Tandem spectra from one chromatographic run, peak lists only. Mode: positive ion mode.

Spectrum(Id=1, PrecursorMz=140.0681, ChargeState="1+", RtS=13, peak_list=[(74.0967, 0.098), (80.9452, 0.032), (82.0139, 0.180), (100.0243, 1.000), (116.9660, 0.153), (116.9723, 0.034), (118.0349, 0.331), (123.0401, 0.026), (140.0681, 0.148)])

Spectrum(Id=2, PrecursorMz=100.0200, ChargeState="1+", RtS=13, peak_list=[(58.9538, 0.372), (58.9982, 1.000), (59.9546, 0.033), (59.9990, 0.080), (77.0086, 0.896), (78.0093, 0.067), (82.0139, 0.971), (83.0145, 0.065), (95.0189, 0.167)])

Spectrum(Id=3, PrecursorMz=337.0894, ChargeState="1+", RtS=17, peak_list=[(70.0654, 0.074), (112.8956, 0.065), (114.1027, 0.022), (114.8935, 0.026), (119.0190, 0.027), (127.0240, 0.111), (131.0189, 0.046), (139.0239, 0.051), (143.0190, 0.026), (145.0347, 0.261), (155.0189, 0.246), (157.0347, 0.208), (161.0296, 0.025), (163.0453, 0.021), (167.0190, 0.035), (171.0140, 0.183), (172.0156, 0.023), (173.0296, 0.251), (175.0454, 0.036), (175.1192, 0.033), (183.0139, 0.073), (185.0295, 0.073), (189.0244, 0.077), (199.0087, 0.113), (201.0250, 0.049), (211.0082, 0.026), (217.0196, 1.000), (218.0215, 0.110), (221.0510, 0.028), (229.0194, 0.330), (230.0219, 0.030), (235.0298, 0.215), (247.0301, 0.135), (248.0310, 0.023), (337.0898, 0.777)])

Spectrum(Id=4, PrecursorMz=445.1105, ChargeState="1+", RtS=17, peak_list=[(89.9690, 0.058), (112.8959, 0.081), (157.1379, 0.054), (202.8914, 0.307), (204.8895, 0.677), (208.9714, 0.062), (212.8526, 0.092), (214.8508, 0.507), (248.8977, 0.080), (308.9003, 0.216), (445.1107, 1.000)])

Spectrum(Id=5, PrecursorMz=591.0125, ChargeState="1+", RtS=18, peak_list=[(94.9296, 0.162), (206.8857, 0.142), (212.8521, 0.031), (248.8964, 1.000), (249.9004, 0.024)])

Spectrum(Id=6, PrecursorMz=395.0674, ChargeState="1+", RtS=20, peak_list=[(101.0083, 0.055), (119.0190, 0.117), (127.0240, 0.049), (131.0190, 0.069), (141.0397, 0.059), (143.0190, 0.123), (145.0346, 0.189), (155.0190, 0.093), (159.0504, 0.143), (161.0297, 0.102), (169.0347, 0.767), (170.0366, 0.058), (171.0137, 0.061), (171.0503, 0.117), (173.0296, 0.099), (181.0346, 0.225), (185.0296, 0.055), (187.0452, 0.646), (188.0469, 0.052), (189.0244, 0.175), (199.0451, 0.249), (203.0399, 0.046), (213.0244, 0.206), (225.0247, 0.099), (231.0351, 0.284), (243.0351, 0.075), (257.0141, 0.111), (275.0246, 1.000), (276.0264, 0.111), (287.0246, 0.366), (288.0275, 0.045), (293.0350, 0.146), (305.0353, 0.084), (335.0463, 0.038), (359.0458, 0.039), (377.0568, 0.055)])

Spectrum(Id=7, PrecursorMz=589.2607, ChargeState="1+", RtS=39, peak_list=[(145.0285, 0.120), (177.0547, 1.000), (178.0584, 0.048), (248.1294, 0.027), (505.2174, 0.154)])

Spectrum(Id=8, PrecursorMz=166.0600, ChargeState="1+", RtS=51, peak_list=[(79.0544, 0.022), (84.9599, 0.328), (91.0544, 0.059), (102.9704, 0.064), (107.0492, 0.028), (119.0492, 0.250), (120.0527, 0.049), (120.0811, 0.032), (142.9671, 0.179), (147.0442, 1.000), (148.0476, 0.251)])

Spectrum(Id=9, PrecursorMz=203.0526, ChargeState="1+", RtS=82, peak_list=[(53.6185, 0.047), (64.7844, 0.049), (129.1390, 0.073), (147.0441, 1.000), (203.0527, 0.943)])

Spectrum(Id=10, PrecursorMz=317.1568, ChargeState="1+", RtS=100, peak_list=[(82.1130, 0.024), (85.1147, 0.025), (155.0680, 0.151), (185.0417, 0.055), (273.1227, 0.106), (317.1566, 1.000)])

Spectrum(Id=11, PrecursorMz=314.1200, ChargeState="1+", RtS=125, peak_list=[(97.8775, 0.053), (136.0618, 0.296), (151.0389, 1.000), (161.0597, 0.296), (179.0702, 0.886), (190.9788, 0.061), (213.9132, 0.053), (223.0744, 0.089), (251.0689, 0.072), (255.1010, 0.231), (283.0962, 0.574), (314.1243, 0.634)])

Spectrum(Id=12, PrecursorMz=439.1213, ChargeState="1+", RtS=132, peak_list=[(95.0102, 0.287), (96.0184, 0.242), (113.0207, 0.482), (185.0419, 0.956), (202.0592, 1.000), (203.0528, 0.219), (255.0169, 0.242)])

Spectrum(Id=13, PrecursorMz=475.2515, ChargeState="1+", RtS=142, peak_list=[(56.9327, 0.036), (70.0658, 0.048), (75.0653, 0.043), (99.0446, 0.049), (151.0382, 0.042), (176.0454, 0.065), (218.0554, 0.087), (219.0638, 0.092), (237.9425, 0.049), (248.0664, 0.065), (268.1191, 0.053), (445.2438, 0.095), (475.2578, 1.000)])

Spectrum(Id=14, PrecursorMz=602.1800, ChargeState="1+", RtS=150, peak_list=[(81.0334, 0.048), (97.0283, 0.035), (107.9054, 0.025), (109.0282, 0.040), (121.0284, 1.000), (139.0390, 0.298), (140.0682, 0.052), (142.9741, 0.023), (169.0475, 0.055), (205.0471, 0.144), (214.0471, 0.102), (230.0426, 0.028), (256.0583, 0.026), (265.0697, 0.171), (267.0846, 0.030), (283.0806, 0.153), (335.9857, 0.031), (358.0891, 0.197), (374.0843, 0.044), (602.1843, 0.489)])

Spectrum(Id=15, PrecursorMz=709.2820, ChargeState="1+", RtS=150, peak_list=[(89.1074, 0.030), (98.0602, 0.022), (111.0508, 0.025), (121.0282, 0.331), (145.0289, 0.102), (146.0318, 0.023), (177.0545, 1.000), (178.0580, 0.038), (234.1133, 0.035), (248.1290, 0.049), (265.0716, 0.041), (265.1546, 0.352), (277.2059, 0.032), (345.3202, 0.023)])

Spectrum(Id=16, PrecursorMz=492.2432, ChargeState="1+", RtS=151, peak_list=[(87.9142, 0.055), (93.9971, 0.052), (150.0549, 1.000), (163.0392, 0.052), (168.0655, 0.361), (177.0549, 0.079), (193.0863, 0.086), (196.0723, 0.097), (211.0967, 0.242), (285.1323, 0.074), (338.1303, 0.058), (438.6709, 0.051)])

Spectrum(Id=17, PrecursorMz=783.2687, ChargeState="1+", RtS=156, peak_list=[(91.1258, 0.021), (99.9868, 0.025), (113.0206, 0.042), (135.8880, 0.028), (140.0677, 0.042), (165.1568, 0.027), (177.0545, 0.055), (185.0417, 0.194), (201.0364, 0.033), (203.0518, 0.040), (205.0473, 0.351), (215.0675, 0.028), (232.0706, 0.629), (233.0778, 0.306), (306.3264, 0.029), (381.1139, 0.100), (395.1312, 1.000), (396.1336, 0.113), (546.3682, 0.029), (593.4467, 0.031), (621.2110, 0.055), (747.1638, 0.031), (783.2743, 0.060)])

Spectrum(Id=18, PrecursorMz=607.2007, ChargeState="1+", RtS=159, peak_list=[(83.0104, 0.121), (95.0101, 0.105), (109.9313, 0.054), (113.0209, 0.280), (151.0385, 0.055), (177.0543, 0.229), (185.0421, 0.283), (201.0377, 0.079), (205.0485, 0.094), (248.0652, 0.092), (265.0681, 0.106), (267.0859, 0.060), (463.5332, 0.083), (539.3079, 0.078), (577.1855, 0.120), (607.2024, 1.000)])

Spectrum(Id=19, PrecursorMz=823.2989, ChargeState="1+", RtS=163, peak_list=[(95.0104, 0.091), (113.0209, 0.070), (140.0679, 0.235), (159.0409, 0.752), (169.0468, 0.335), (185.0419, 0.473), (214.0894, 0.059), (215.0680, 1.000), (245.0349, 0.067), (315.1040, 0.121), (331.0991, 0.083), (515.1847, 0.119), (515.5482, 0.078), (661.2451, 0.154), (823.2926, 0.148)])

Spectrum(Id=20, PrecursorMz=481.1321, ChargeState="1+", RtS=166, peak_list=[(94.0417, 0.013), (100.0892, 0.014), (108.1442, 0.012), (124.0993, 0.019), (137.0596, 0.133), (147.0429, 0.016), (155.9677, 0.013), (176.0254, 0.014), (263.8610, 0.014), (289.0667, 0.029), (297.1092, 0.025), (348.0950, 0.017), (349.0914, 0.113), (481.1304, 1.000)])

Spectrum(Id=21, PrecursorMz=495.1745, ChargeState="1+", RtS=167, peak_list=[(157.0469, 0.008), (170.8983, 0.008), (174.0764, 0.101), (324.1075, 0.027), (325.1155, 0.351), (326.1197, 0.026), (343.1272, 0.035), (379.1002, 0.011), (459.1532, 0.013), (460.1587, 0.008), (461.7560, 0.007), (477.1607, 0.015), (495.1740, 1.000)])

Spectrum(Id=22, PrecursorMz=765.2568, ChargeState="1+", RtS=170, peak_list=[(145.0284, 0.191), (177.0544, 1.000), (178.0573, 0.028), (265.1542, 0.136)])

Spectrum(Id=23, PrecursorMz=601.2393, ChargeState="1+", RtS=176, peak_list=[(59.9835, 0.059), (67.9776, 0.055), (81.0338, 0.094), (95.0488, 0.098), (162.0918, 0.098), (177.0543, 0.131), (177.8829, 0.061), (201.0544, 1.000), (205.9170, 0.074), (234.0195, 0.069), (256.0597, 0.138), (291.0623, 0.086), (323.0912, 0.270), (375.9151, 0.068), (422.1552, 0.084), (517.1994, 0.773), (518.2027, 0.121)])

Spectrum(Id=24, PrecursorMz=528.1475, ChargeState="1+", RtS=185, peak_list=[(53.9932, 0.027), (65.9456, 0.037), (66.0247, 0.035), (72.0807, 0.040), (86.1090, 0.037), (166.9404, 0.037), (168.0420, 0.067), (169.0471, 0.086), (175.9255, 0.034), (177.0546, 0.086), (192.0391, 0.208), (214.0478, 0.163), (218.8103, 0.035), (311.1097, 0.040), (331.0805, 0.700), (332.0848, 0.266), (342.0936, 0.047), (358.0888, 0.230), (456.4402, 0.041), (528.1475, 1.000)])

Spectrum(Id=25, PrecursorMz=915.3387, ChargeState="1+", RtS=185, peak_list=[(72.0808, 0.030), (86.0307, 0.023), (117.0322, 0.022), (121.0289, 0.025), (140.0147, 0.021), (145.0283, 0.122), (151.0388, 0.400), (177.0546, 1.000), (178.0586, 0.030), (234.1136, 0.029), (248.1284, 0.053), (265.1540, 0.202), (295.0811, 0.037), (505.5694, 0.022), (577.2467, 0.025), (845.0448, 0.025)])

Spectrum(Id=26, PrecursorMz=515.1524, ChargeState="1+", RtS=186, peak_list=[(100.1272, 0.023), (105.9685, 0.022), (137.0598, 0.060), (145.0286, 0.043), (149.0597, 0.191), (151.0390, 0.224), (162.0541, 0.038), (177.0546, 0.728), (178.0577, 0.037), (187.0369, 0.039), (201.0527, 0.058), (205.0464, 0.042), (213.0518, 0.031), (231.0632, 0.030), (271.0954, 0.032), (273.1131, 0.055), (279.1744, 0.029), (301.1033, 0.032), (320.0863, 1.000), (321.0935, 0.151), (323.0524, 0.031), (323.0902, 0.028), (381.0640, 0.029), (515.1530, 0.553)])

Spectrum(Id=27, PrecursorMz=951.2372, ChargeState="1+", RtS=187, peak_list=[(65.0271, 0.038), (93.0285, 0.037), (97.0283, 0.181), (151.0387, 0.164), (292.9487, 0.039), (331.0454, 0.046), (331.0810, 1.000), (380.2440, 0.046), (838.0236, 0.045)])

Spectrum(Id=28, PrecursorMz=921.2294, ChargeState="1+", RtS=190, peak_list=[(97.0284, 0.284), (121.0284, 0.169), (177.0542, 0.023), (331.0811, 1.000), (332.0843, 0.093), (507.1119, 0.070), (712.4615, 0.021)])

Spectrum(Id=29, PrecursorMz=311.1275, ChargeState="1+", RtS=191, peak_list=[(105.0697, 0.027), (107.0489, 0.022), (109.0647, 0.057), (133.0649, 0.054), (137.0598, 0.877), (138.0627, 0.022), (145.0283, 0.022), (148.0471, 0.022), (149.0597, 0.072), (155.0488, 0.024), (159.0808, 0.062), (161.0599, 0.147), (175.0751, 0.025), (177.0543, 0.027), (178.0576, 0.076), (187.0755, 0.329), (191.0855, 0.193), (218.0721, 0.023), (219.0596, 0.022), (219.0806, 0.516), (220.0857, 0.055), (233.0964, 0.028), (236.0832, 0.082), (247.0753, 0.262), (248.0802, 0.048), (251.1067, 1.000), (252.1104, 0.111), (261.0908, 0.022), (264.0766, 0.054), (265.0849, 0.025), (279.1012, 0.663), (280.1066, 0.121), (281.0800, 0.070), (283.0958, 0.028), (296.1047, 0.081), (311.1254, 0.523)])

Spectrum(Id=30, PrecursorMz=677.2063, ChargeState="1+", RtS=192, peak_list=[(77.9704, 0.024), (81.0336, 0.028), (86.9522, 0.024), (121.0651, 0.037), (125.0598, 0.031), (145.0289, 0.200), (149.0596, 0.133), (163.0388, 0.041), (177.0547, 1.000), (178.0592, 0.036), (181.0861, 0.046), (193.0871, 0.027), (209.0810, 0.327), (210.0850, 0.036), (232.0704, 0.133), (261.2582, 0.023), (262.0669, 0.027), (268.8593, 0.024), (271.0418, 0.052), (285.2257, 0.027), (321.0968, 0.049), (339.1080, 0.032), (633.2188, 0.040)])

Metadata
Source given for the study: C57BL/6N
MS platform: Q Exactive
Sample: latitude and longitude as deposited: 42.06 N, 87.67 W; method: C18 reverse phase, positive mode, Q Exactive; material: rodent bedding; time: pre sleep deprivation; extract: methanol-water (1:1)
Title: ONR Primary - Stool
